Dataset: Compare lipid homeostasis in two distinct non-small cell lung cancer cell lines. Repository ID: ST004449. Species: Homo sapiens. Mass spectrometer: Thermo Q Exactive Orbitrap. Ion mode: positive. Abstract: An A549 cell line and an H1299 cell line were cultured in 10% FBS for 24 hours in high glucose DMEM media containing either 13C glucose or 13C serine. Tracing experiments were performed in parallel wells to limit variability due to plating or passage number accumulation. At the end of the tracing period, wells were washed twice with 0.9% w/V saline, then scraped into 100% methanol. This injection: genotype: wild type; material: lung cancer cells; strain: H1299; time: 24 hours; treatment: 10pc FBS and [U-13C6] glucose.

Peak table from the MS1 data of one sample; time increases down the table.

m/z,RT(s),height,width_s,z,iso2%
921.705,912,2.9e5,20,-,-
616.603,913,2.9e5,6,1,-
923.712,913,2.7e5,23,-,-
688.588,913,4.0e5,8,1,44
700.629,913,2.4e5,7,-,-
827.708,914,6.4e5,24,-,-
701.632,914,4.5e5,7,1,109
705.645,914,3.3e5,7,1,53
918.696,914,3.0e5,23,-,-
692.602,914,3.0e5,8,-,-
799.687,914,4.8e5,9,-,-
693.605,914,4.7e5,8,1,44
632.562,915,4.9e5,6,1,-
699.625,915,3.2e5,7,-,-
761.616,915,3.5e5,7,1,86
798.683,916,7.2e5,10,-,-
896.695,916,8.1e5,7,-,-
897.698,916,7.7e5,7,1,87
772.275,917,2.0e6,5,1,45
961.900,917,8.7e5,50,-,-
864.692,917,7.6e5,6,1,16
875.704,917,4.9e5,15,1,47
928.811,917,4.1e5,17,1,-
901.711,917,3.3e5,7,1,-
826.669,917,5.8e5,12,1,20
758.607,919,1.2e6,8,1,-
868.680,919,6.8e5,16,1,74
872.694,919,5.6e5,15,-,-
909.780,919,4.2e5,30,-,-
988.768,919,2.6e5,6,1,-
780.589,919,2.5e5,8,-,-
926.801,919,1.1e6,16,1,-
873.697,919,5.4e5,13,1,-
692.656,921,6.7e5,6,1,-
871.691,921,4.9e5,15,-,-
650.645,922,1.1e6,5,1,30
850.733,922,7.2e5,6,1,105
848.727,922,6.2e5,6,1,-
906.850,922,5.6e5,41,-,-
639.615,922,2.8e5,6,-,-
636.647,922,2.5e5,5,-,-
839.697,922,2.5e5,5,-,-
924.716,922,2.4e5,19,-,-
826.745,923,2.4e6,6,1,109
840.700,923,2.2e6,7,1,72
834.772,923,2.0e6,6,1,66
615.580,923,1.9e6,7,1,8
804.721,923,1.5e6,6,1,85
838.786,923,1.4e6,8,1,50
632.634,923,1.3e6,6,1,-
844.713,923,1.1e6,7,1,81
808.735,923,9.3e5,5,1,88
816.761,923,7.6e5,5,1,72
811.744,923,7.1e5,5,-,-
854.747,923,6.8e5,7,1,83
634.641,923,4.2e5,5,1,-
858.761,923,3.7e5,6,1,83
846.812,923,3.4e5,6,1,59
740.641,923,3.3e5,35,-,-
820.774,923,3.2e5,6,1,56
876.685,923,3.1e5,9,1,-
922.709,923,2.9e5,20,-,-
817.716,923,7.2e5,6,-,-
842.799,923,5.4e5,5,1,77
719.620,923,4.9e5,7,1,37
629.583,923,4.0e5,7,1,-
802.661,923,3.5e5,6,-,-
781.671,923,3.1e5,7,-,-
925.719,923,3.0e5,17,1,69
649.588,923,2.8e5,6,1,-
614.577,924,2.0e6,6,-,-
806.689,924,4.0e5,6,-,-
717.614,924,4.0e5,7,1,-
779.664,924,3.1e5,7,-,-
789.698,924,2.6e5,5,-,-
568.297,924,1.4e6,369,-,-
652.533,924,4.4e5,6,1,-
907.852,924,4.3e5,36,-,-
714.604,924,2.8e5,8,1,52
776.654,925,1.7e6,8,1,15
630.598,925,1.1e6,6,-,-
828.692,925,3.6e5,6,1,-
594.546,925,3.3e5,7,-,-
626.572,925,3.1e5,6,1,-
635.552,925,2.6e5,5,-,-
784.623,925,2.6e5,12,1,-
591.535,925,2.6e5,6,1,-
788.694,925,2.4e5,7,-,-
595.560,925,9.3e5,6,-,-
601.487,925,7.3e5,80,-,-
680.613,925,5.3e5,6,-,-
780.669,925,2.4e5,8,-,-
646.582,926,1.3e6,5,1,14
800.654,926,9.8e5,9,1,-
844.734,926,3.5e5,5,1,97
787.691,926,2.6e5,7,-,-
905.828,926,1.1e6,42,1,-
852.685,926,9.6e5,13,1,27
640.624,926,5.1e5,5,1,-
848.748,926,3.6e5,5,1,87
852.762,926,2.4e5,5,1,64
838.714,927,5.3e5,6,1,-
855.695,927,4.0e5,9,1,82
662.645,927,2.4e5,7,1,-
646.614,927,3.2e5,7,1,-
602.490,927,3.0e5,77,-,-
684.650,928,5.4e5,6,1,-
860.694,928,3.2e5,8,1,49
817.655,928,4.7e5,7,1,25
634.614,930,1.6e6,6,1,11
907.773,931,1.9e6,45,1,-
821.708,931,8.9e5,5,1,-
808.623,931,8.2e5,6,1,15
652.625,931,7.1e5,5,1,-
807.687,931,6.2e5,10,1,63
856.680,931,2.6e5,10,1,72
792.709,931,1.1e6,16,1,-
820.703,931,1.0e6,5,-,-
805.680,931,5.7e5,9,-,-
894.696,931,5.7e5,15,-,-
674.606,931,2.7e5,12,-,-
923.747,931,2.4e5,30,-,-
604.603,932,1.3e6,6,1,-
622.614,932,1.2e6,6,1,-
746.609,933,2.2e6,5,1,16
608.617,933,2.5e5,6,1,-
802.670,933,1.8e6,10,1,21
578.612,933,5.8e5,6,-,-
558.545,934,6.1e5,6,1,22
554.581,934,5.7e5,6,1,-
576.605,934,5.4e5,5,-,-
580.619,934,5.1e5,6,1,-
574.599,934,4.8e5,6,-,-
624.620,934,4.4e5,6,1,-
606.610,934,3.9e5,6,1,-
835.768,934,3.9e5,7,-,-
577.609,934,3.8e5,6,-,-
811.759,934,2.6e5,32,-,-
626.627,934,2.5e5,6,-,-
823.727,934,1.1e6,8,1,-
566.571,934,9.4e5,6,1,-
552.575,934,8.8e5,6,1,-
550.568,934,8.7e5,5,-,-
568.578,934,8.3e5,5,1,-
570.585,934,7.5e5,5,1,-
560.602,934,6.4e5,5,1,-
558.595,934,5.7e5,5,-,-
556.588,934,5.7e5,5,-,-
572.592,934,5.5e5,6,1,-
562.608,934,5.3e5,5,1,-
555.535,934,4.5e5,6,1,-
582.626,934,4.1e5,5,1,-
547.558,934,4.0e5,5,-,-
897.706,934,3.0e5,14,-,-
825.734,935,1.3e6,8,1,95
829.747,935,1.2e6,8,1,78
834.638,935,7.9e5,8,1,-
548.561,935,7.6e5,6,-,-
540.535,935,6.8e5,5,1,27
551.571,935,6.2e5,5,-,-
537.524,935,5.9e5,5,1,-
833.761,935,5.3e5,8,-,-
549.565,935,5.1e5,6,-,-
557.591,935,4.3e5,5,-,-
676.649,935,4.3e5,6,-,-
559.598,935,4.1e5,6,-,-
546.554,935,4.0e5,5,-,-
564.615,935,4.0e5,5,1,-
564.565,935,3.8e5,5,-,-
579.616,935,3.6e5,6,-,-
545.551,935,2.9e5,5,-,-
895.642,935,2.6e5,9,1,-
580.527,935,2.4e5,6,-,-
713.726,935,2.4e5,6,-,-
636.656,935,2.2e6,6,-,-
628.551,935,9.5e5,16,1,-
619.652,935,4.2e5,6,-,-
693.629,935,3.6e5,5,1,-
575.602,935,3.1e5,6,-,-
680.645,937,2.4e5,6,-,-
636.639,937,2.1e6,6,1,-
662.676,937,2.1e6,6,1,83
660.669,937,1.7e6,6,1,-
640.652,937,1.1e6,6,1,-
648.679,937,8.9e5,6,1,-
650.686,937,4.9e5,6,1,59
684.659,937,4.4e5,6,1,74
670.703,937,3.3e5,6,-,-
674.716,937,2.7e5,6,-,-
671.707,937,2.5e5,5,-,-
654.650,938,2.3e6,6,-,-
642.659,938,1.6e6,6,1,-
644.666,938,1.6e6,6,1,91
658.663,938,1.4e6,6,1,-
666.689,938,1.1e6,6,1,55
638.646,938,7.4e5,5,1,-
670.611,938,6.8e5,7,1,81
674.624,938,6.8e5,6,1,60
682.651,938,3.7e5,7,-,-
683.654,938,2.8e5,5,-,-
